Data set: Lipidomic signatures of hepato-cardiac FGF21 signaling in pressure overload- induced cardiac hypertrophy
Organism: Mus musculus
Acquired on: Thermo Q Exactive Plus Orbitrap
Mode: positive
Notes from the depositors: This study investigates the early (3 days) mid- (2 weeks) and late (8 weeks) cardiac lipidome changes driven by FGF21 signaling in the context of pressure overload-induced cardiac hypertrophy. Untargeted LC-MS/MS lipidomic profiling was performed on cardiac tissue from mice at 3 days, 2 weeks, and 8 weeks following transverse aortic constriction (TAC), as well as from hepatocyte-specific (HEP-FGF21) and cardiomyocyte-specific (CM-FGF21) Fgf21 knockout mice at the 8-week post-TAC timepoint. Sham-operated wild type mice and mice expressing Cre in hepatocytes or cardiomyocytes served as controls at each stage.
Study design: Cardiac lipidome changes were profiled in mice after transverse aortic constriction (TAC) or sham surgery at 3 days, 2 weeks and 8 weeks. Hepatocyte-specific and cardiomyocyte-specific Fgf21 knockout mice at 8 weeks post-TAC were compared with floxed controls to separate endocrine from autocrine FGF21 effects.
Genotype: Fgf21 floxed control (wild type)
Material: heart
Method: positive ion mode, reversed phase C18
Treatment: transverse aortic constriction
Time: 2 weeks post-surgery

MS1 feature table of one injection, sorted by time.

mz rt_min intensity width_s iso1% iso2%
770.6504 13.32 5.6e5 10 - -
828.5866 13.32 2.6e5 8 - -
721.5070 13.32 2.2e5 23 - -
714.5807 13.32 2.1e5 12 - -
430.3885 13.32 1.7e5 37 - -
487.5061 13.32 1.6e5 23 - -
450.3572 13.32 1.6e5 19 - -
473.2644 13.32 1.5e5 79 - -
830.5685 13.32 1.5e5 37 70 -
492.4041 13.32 1.3e5 30 - -
366.2481 13.32 1.1e5 81 - -
416.3730 13.32 9.6e4 74 - -
434.2745 13.32 8.9e4 84 - -
434.3109 13.32 8.7e4 83 - -
490.3371 13.32 8.5e4 69 - -
422.2745 13.32 8.4e4 82 - -
748.5273 13.32 8.4e4 10 - -
515.4239 13.32 8.3e4 26 - -
430.3159 13.32 8.0e4 58 - -
420.2588 13.32 7.8e4 82 - -
298.3462 13.32 7.5e4 23 - -
710.5179 13.32 7.4e4 19 - -
488.3215 13.32 7.0e4 50 - -
408.2950 13.32 7.0e4 8 - -
807.6096 13.34 1.6e6 10 - -
802.6755 13.34 6.9e5 6 - -
822.6007 13.34 6.6e5 6 51 -
693.6867 13.34 6.3e5 8 - -
391.2834 13.34 4.8e5 25 22 -
798.6370 13.34 2.8e5 10 - -
478.3886 13.34 2.2e5 23 - -
542.5656 13.34 2.2e5 39 45 -
794.6429 13.34 1.6e5 22 - -
460.3265 13.34 8.9e4 70 - -
370.2582 13.34 6.8e4 93 - -
824.6510 13.38 1.5e6 8 54 -
718.6110 13.38 1.1e6 10 39 -
775.6688 13.38 1.0e6 8 - -
850.6682 13.38 9.3e5 10 58 16
514.5341 13.38 6.2e5 34 39 -
824.6140 13.38 4.1e5 22 81 -
876.6832 13.38 3.7e5 10 - -
854.6626 13.38 3.4e5 8 55 -
371.3148 13.38 3.4e5 25 - -
776.5957 13.38 2.4e5 10 - -
758.2221 13.41 1.7e6 6 62 -
744.6267 13.41 3.8e5 12 - -
832.6197 13.41 2.0e5 10 - -
198.1487 13.41 8.7e4 204 - -
845.7201 13.45 8.2e5 6 59 -
826.6662 13.45 6.9e5 10 51 -
819.6924 13.45 5.8e5 10 60 -
313.2729 13.45 4.5e5 8 - -
339.3442 13.45 9.3e4 24 - -
297.2420 13.45 8.6e4 128 - -
732.5903 13.48 1.1e6 8 41 -
848.6844 13.48 4.3e5 10 - -
604.6023 13.48 3.6e5 10 - -
573.4398 13.48 8.0e4 15 - -
874.6998 13.51 1.4e6 8 52 -
839.6985 13.51 9.4e5 8 56 -
424.4869 13.51 8.0e5 37 29 -
838.6286 13.51 7.7e5 10 42 -
339.2886 13.51 6.7e5 14 - -
844.6691 13.51 5.9e5 20 15 -
808.6215 13.51 5.1e5 8 - -
818.6049 13.51 2.8e5 10 - -
843.6478 13.51 2.2e5 9 - -
794.6073 13.51 1.1e5 21 - -
512.5034 13.51 1.1e5 56 - -
601.5185 13.51 9.9e4 8 - -
170.0962 13.51 7.9e4 78 - -
788.6182 13.55 1.5e6 28 - -
848.6150 13.55 1.4e6 8 - -
892.6535 13.55 1.7e5 19 - -
866.6631 13.58 1.1e6 9 53 -
892.6779 13.58 9.3e5 9 62 -
846.6210 13.58 3.4e5 13 47 -
762.6368 13.58 1.7e5 13 58 -
872.6371 13.58 1.2e5 22 - -
597.6125 13.58 1.0e5 38 - -
582.5930 13.58 9.6e4 38 - -
748.5859 13.62 1.5e6 7 - -
758.6065 13.62 1.4e6 5 42 -
796.5833 13.62 6.0e5 13 - -
643.5272 13.62 5.7e5 7 - -
806.6075 13.62 5.0e5 9 - -
680.6186 13.62 3.5e5 7 - -
337.2729 13.62 3.2e5 7 - -
787.6069 13.62 2.4e5 18 - -
756.6358 13.62 1.7e5 10 - -
626.6470 13.62 9.7e4 65 - -
695.4996 13.62 9.6e4 29 - -
460.2686 13.62 9.4e4 75 - -
800.6172 13.63 1.2e6 7 - -
704.6667 13.63 9.6e5 5 - -
746.6086 13.63 7.8e5 7 53 -
806.6486 13.63 7.7e5 7 - -
638.6079 13.63 2.3e5 13 - -
744.5909 13.63 2.2e5 11 43 -
501.4083 13.63 1.1e5 11 - -
714.5884 13.63 7.7e4 42 - -
798.6826 13.63 7.3e4 7 - -
733.7185 13.67 1.3e6 5 51 -
642.5799 13.67 1.3e6 9 - -
679.6716 13.67 1.2e6 6 - -
664.6353 13.67 1.1e6 6 - -
747.7344 13.67 8.8e5 5 - -
698.2551 13.67 2.4e5 7 - -
515.4241 13.67 7.8e4 7 - -
850.6317 13.70 1.0e6 7 52 -
811.6669 13.70 3.0e5 9 62 -
196.1330 13.70 1.2e5 210 - -
873.6401 13.70 7.5e4 16 - -
611.6281 13.70 7.2e4 32 - -
904.6785 13.73 4.9e5 7 49 -
669.5426 13.73 2.0e5 10 - -
849.6805 13.73 1.9e5 5 - -
910.7108 13.73 1.7e5 5 - -
732.6266 13.73 1.4e5 16 - -
901.7197 13.75 1.0e5 7 - -
833.7091 13.78 7.7e5 5 64 -
859.7370 13.78 7.4e5 5 50 -
721.5071 13.78 5.1e5 19 47 -
902.6986 13.78 1.7e5 5 - -
840.6443 13.78 1.4e5 9 - -
830.6624 13.79 1.2e6 9 53 13
596.5974 13.79 7.2e5 6 - -
804.6471 13.79 6.8e5 10 53 -
694.7186 13.79 5.3e5 9 48 -
651.6511 13.79 2.7e5 7 - -
876.6844 13.79 1.4e5 7 - -
522.5970 13.79 1.1e5 26 - -
895.6978 13.79 1.0e5 7 - -
184.1695 13.79 6.9e4 60 - -
680.7030 13.82 1.1e6 8 46 10
593.5980 13.82 8.9e5 8 36 -
832.6211 13.82 7.2e5 6 51 -
808.6209 13.82 6.5e5 7 52 -
862.6313 13.82 5.3e5 6 54 -
639.6593 13.82 2.5e5 64 - -
666.6400 13.85 1.0e6 6 46 -
707.4911 13.85 2.0e5 48 47 -
694.4960 13.85 1.9e5 54 - -
908.6440 13.85 9.4e4 11 - -
742.6202 13.85 9.0e4 60 - -
162.1276 13.85 7.1e4 71 - -
708.5117 13.87 8.0e5 35 48 13
880.6794 13.87 2.1e5 6 50 -
737.5467 13.87 2.0e5 37 - -
778.5536 13.87 1.3e5 36 57 -
860.6373 13.87 9.0e4 10 - -
722.5274 13.89 1.4e6 37 49 13
695.7033 13.89 1.2e6 5 45 -
709.7188 13.89 1.0e6 5 - -
630.5801 13.89 9.2e5 5 - -
666.6514 13.89 7.7e5 8 - -
680.5829 13.89 6.8e5 5 - -
652.6360 13.89 4.3e5 5 - -
740.6407 13.89 8.2e4 8 - -
488.3215 13.89 6.9e4 26 - -
732.5910 13.91 1.2e6 7 45 -
640.6245 13.91 1.0e6 8 46 -
596.5980 13.91 7.0e5 5 43 -
680.4803 13.91 4.7e5 60 46 -
225.2089 13.91 3.4e5 14 - -
810.6370 13.91 2.1e5 5 - -
213.1904 13.91 8.4e4 10 - -
685.4359 13.91 8.0e4 13 - -
758.6064 13.93 1.7e6 8 48 -
820.6639 13.93 1.2e6 7 50 -
776.6530 13.93 1.1e6 12 49 13
780.6713 13.93 8.2e5 4 - -
832.2408 13.93 7.1e5 6 - -
736.5432 13.93 4.1e5 38 - -
211.1933 13.93 2.6e5 14 - -
784.6221 13.93 2.5e5 14 - -
834.6365 13.93 2.2e5 6 - -
520.3479 13.93 7.6e4 11 - -
728.6045 13.93 7.4e4 12 - -
624.6402 13.95 1.3e6 42 34 -
802.6699 13.95 8.8e5 10 48 11
638.6558 13.95 6.1e5 66 - -
778.5902 13.95 3.4e5 58 58 68
852.6877 13.95 3.1e5 6 55 -
538.5386 13.95 2.6e5 62 - -
589.5667 13.95 1.2e5 49 - -
690.6872 13.95 8.5e4 59 - -
318.2270 13.95 7.8e4 55 - -
738.5503 13.95 6.7e4 14 - -
721.7183 13.99 1.3e6 5 51 -
918.6937 13.99 1.0e6 8 56 -
735.7339 13.99 1.0e6 5 45 -
692.6663 13.99 1.0e6 5 47 -
856.6781 13.99 8.7e5 9 51 -
656.5944 13.99 8.7e5 5 50 -
678.6508 13.99 5.4e5 7 - -
838.6315 13.99 5.2e5 6 49 -
693.6870 13.99 4.3e5 8 - -
808.6222 13.99 2.9e5 6 - -
473.2645 13.99 1.8e5 68 - -
158.1538 13.99 1.6e5 259 - -
676.6715 13.99 1.6e5 61 - -
770.6512 13.99 7.7e4 41 - -
195.1491 13.99 6.9e4 56 - -
803.6989 14.01 1.4e6 6 43 12
550.6282 14.01 4.1e5 67 - -
624.6286 14.01 2.1e5 17 39 -
668.6186 14.01 1.0e5 50 - -
799.6690 14.01 8.9e4 7 - -
878.6998 14.01 8.5e4 6 - -
450.3574 14.01 7.4e4 73 - -
841.7142 14.02 1.2e6 6 55 17
696.6502 14.02 7.8e4 45 - -
684.2030 14.02 7.2e4 25 - -
184.0731 14.03 1.6e6 6 - -
873.7520 14.03 9.0e5 5 51 -
640.5872 14.03 5.1e5 6 - -
760.6209 14.03 4.5e5 10 48 -
844.6599 14.03 2.8e5 8 - -
596.6090 14.03 2.3e5 42 - -
902.7316 14.03 1.7e5 6 - -
746.6419 14.03 1.3e5 13 - -
854.7008 14.03 9.9e4 5 - -
170.1173 14.03 6.8e4 17 - -
818.6625 14.06 1.7e6 8 52 -
786.6395 14.06 1.4e6 5 - -
772.6237 14.06 1.1e6 5 - -
785.6198 14.06 1.1e6 5 - -
537.5352 14.06 6.6e5 64 - -
828.6823 14.06 5.4e5 6 57 -
666.6026 14.06 4.6e5 7 49 -
800.6561 14.06 2.0e5 5 - -
1245.0270 14.06 1.5e5 5 144 -
339.2885 14.06 1.5e5 8 - -
835.1713 14.06 7.6e4 5 - -
783.5722 14.06 6.8e4 8 - -
876.6466 14.09 1.2e6 7 51 -
551.6317 14.09 1.6e5 46 - -
540.5349 14.09 1.3e5 67 - -
838.1806 14.09 1.1e5 6 - -
575.5034 14.11 2.5e5 7 - -
874.6527 14.11 2.3e5 18 57 -
922.6598 14.11 1.1e5 18 - -
670.6107 14.14 1.8e6 7 42 -
707.7025 14.14 1.1e6 5 - -
692.6663 14.14 8.6e5 7 - -
894.6944 14.14 6.6e5 8 64 -
654.6389 14.14 6.5e5 6 41 -
737.7406 14.14 4.2e5 9 - -
651.6385 14.14 3.5e5 9 - -
920.7052 14.14 1.8e5 16 64 -
617.4669 14.14 7.5e4 52 - -
486.3428 14.14 7.5e4 44 - -
298.2219 14.14 6.8e4 22 - -
794.6867 14.17 1.3e6 4 - -
828.6473 14.17 8.1e5 6 54 -
1054.7830 14.17 1.2e5 6 - -
784.6665 14.17 1.2e5 32 54 -
651.5346 14.17 1.0e5 17 - -
195.1854 14.17 8.5e4 107 - -
835.6660 14.17 8.4e4 10 - -
840.6443 14.17 8.4e4 16 - -
302.1957 14.17 7.9e4 73 - -
802.6329 14.20 1.4e6 6 49 -
824.6142 14.20 2.1e5 4 - -
577.5194 14.20 1.8e5 4 - -
610.6133 14.20 1.0e5 10 - -
897.7140 14.20 9.8e4 6 - -
798.6826 14.20 8.3e4 27 - -
878.6635 14.22 3.6e5 5 59 -
874.6296 14.22 2.8e5 4 61 -
370.2583 14.22 9.3e4 72 - -
706.6828 14.23 1.8e6 5 42 10
757.7218 14.23 3.2e5 4 - -
721.7184 14.23 3.0e5 5 - -
763.7286 14.23 2.1e5 9 - -
707.7029 14.25 9.1e5 5 57 -
692.6669 14.25 8.7e5 5 45 11
892.6768 14.25 2.1e5 9 54 -
356.2427 14.25 9.9e4 86 - -
170.1732 14.25 6.7e4 25 - -
818.7201 14.26 7.3e5 6 28 -
152.0704 14.26 1.2e5 358 - -
764.5241 14.26 1.1e5 6 - -
840.7020 14.26 9.6e4 5 - -
182.1902 14.28 7.9e4 175 - -
656.5828 14.29 2.7e5 4 39 -
698.6297 14.29 1.4e5 5 - -
269.2260 14.29 1.4e5 4 - -
828.6487 14.31 1.1e6 4 49 13
850.6300 14.31 2.2e5 4 56 -
906.2602 14.31 2.1e5 4 85 -
724.6456 14.31 1.8e5 4 - -
1074.7896 14.31 8.5e4 5 77 -
650.6459 14.32 8.7e5 4 54 -
708.6145 14.32 5.1e5 5 42 -
851.6979 14.32 4.6e5 8 49 16
682.5987 14.32 3.4e5 4 47 -
750.6613 14.32 2.4e5 5 49 -
882.7089 14.34 3.1e5 5 58 -
832.6793 14.34 3.0e5 13 57 -
846.6380 14.34 2.3e5 5 63 -
868.6938 14.34 2.2e5 5 56 -
912.7643 14.34 9.9e4 5 - -
624.6299 14.35 1.1e6 4 42 -
896.7107 14.35 1.6e5 11 - -
734.6298 14.35 1.4e5 5 - -
156.1381 14.35 1.0e5 293 - -
227.2060 14.37 1.7e5 29 - -
662.6449 14.38 8.3e5 10 49 -
644.6342 14.38 3.9e5 9 46 -
858.6949 14.38 3.7e5 11 60 -
1070.8362 14.38 1.4e5 4 - -
720.6984 14.38 1.1e5 8 - -
668.6552 14.40 1.3e6 5 46 -
577.5190 14.40 7.3e5 7 39 -
1028.7889 14.40 5.6e5 5 70 -
1033.7440 14.40 2.6e5 4 - -
816.6503 14.40 2.6e5 24 79 -
575.5032 14.40 1.5e5 6 - -
416.3001 14.40 1.3e5 144 - -
684.6281 14.40 1.2e5 11 - -
763.7651 14.40 1.0e5 8 - -
408.2952 14.40 8.9e4 68 - -
272.2579 14.40 8.0e4 88 - -
181.1221 14.40 7.5e4 282 - -
694.6822 14.42 1.5e6 4 43 -
695.7026 14.42 7.5e5 4 - -
680.6663 14.42 6.7e5 4 - -
854.6627 14.42 4.9e5 4 43 -
826.7110 14.42 4.9e5 6 62 -
1031.7856 14.42 3.6e5 6 - -
786.6373 14.42 3.5e5 6 - -
651.5346 14.42 3.4e5 8 - -
848.6946 14.42 2.6e5 10 - -
388.2689 14.42 2.3e5 56 - -
446.3109 14.42 2.1e5 54 - -
282.2786 14.42 2.1e5 7 - -
1117.8878 14.42 2.1e5 6 - -
434.3109 14.42 1.7e5 50 - -
376.2688 14.42 1.4e5 107 - -
416.2638 14.42 1.3e5 90 - -
474.3059 14.42 1.2e5 52 - -
529.4399 14.42 1.1e5 27 - -
428.3005 14.42 9.5e4 53 - -
516.4274 14.42 9.4e4 33 - -
458.3473 14.42 9.1e4 119 - -
562.3588 14.42 8.9e4 16 - -
251.1962 14.42 8.9e4 23 - -
372.3105 14.42 8.7e4 40 - -
372.3467 14.42 8.6e4 37 - -
478.3374 14.42 8.2e4 36 - -
492.4046 14.42 8.0e4 58 - -
316.2113 14.42 8.0e4 90 - -
835.5989 14.45 1.5e6 6 - -
841.6804 14.45 8.8e5 6 - -
817.6094 14.45 7.1e5 6 - -
854.7021 14.45 3.9e5 5 - -
778.5901 14.45 3.6e5 6 - -
360.2378 14.45 2.7e5 48 - -
374.2532 14.45 2.1e5 93 - -
603.5344 14.45 2.0e5 6 - -
450.3060 14.45 1.9e5 35 - -
804.6857 14.45 1.8e5 9 52 -
283.1746 14.45 1.8e5 336 - -
830.6994 14.45 1.8e5 9 - -
222.1486 14.45 1.6e5 209 - -
346.2218 14.45 1.6e5 112 - -
392.2637 14.45 1.5e5 54 - -
394.2796 14.45 1.5e5 37 - -
448.3266 14.45 1.3e5 75 - -
444.2953 14.45 1.3e5 52 - -
404.3003 14.45 1.3e5 47 - -
458.3110 14.45 1.3e5 75 - -
460.3265 14.45 1.2e5 79 - -
488.3580 14.45 1.2e5 27 - -
176.1392 14.45 1.1e5 74 - -
474.3423 14.45 1.1e5 79 - -
430.2796 14.45 1.1e5 112 - -
352.3052 14.45 1.0e5 63 - -
432.2590 14.45 1.0e5 50 - -
290.1593 14.45 1.0e5 104 - -
534.3636 14.45 9.8e4 27 - -
518.3689 14.45 9.6e4 49 - -
573.4402 14.45 9.4e4 58 - -
842.6635 14.45 8.8e4 11 - -
342.2269 14.45 8.7e4 75 - -
488.3956 14.45 8.7e4 32 - -
532.3484 14.45 8.4e4 34 - -
228.1048 14.45 8.3e4 23 - -
446.2746 14.45 8.3e4 63 - -
358.2948 14.45 8.2e4 14 - -
597.6017 14.45 8.2e4 28 - -
346.3464 14.45 8.1e4 58 - -
304.1750 14.45 8.0e4 51 - -
372.2376 14.45 7.9e4 38 - -
548.3793 14.45 7.6e4 29 - -
406.2433 14.45 7.5e4 38 - -
414.3211 14.45 7.5e4 38 - -
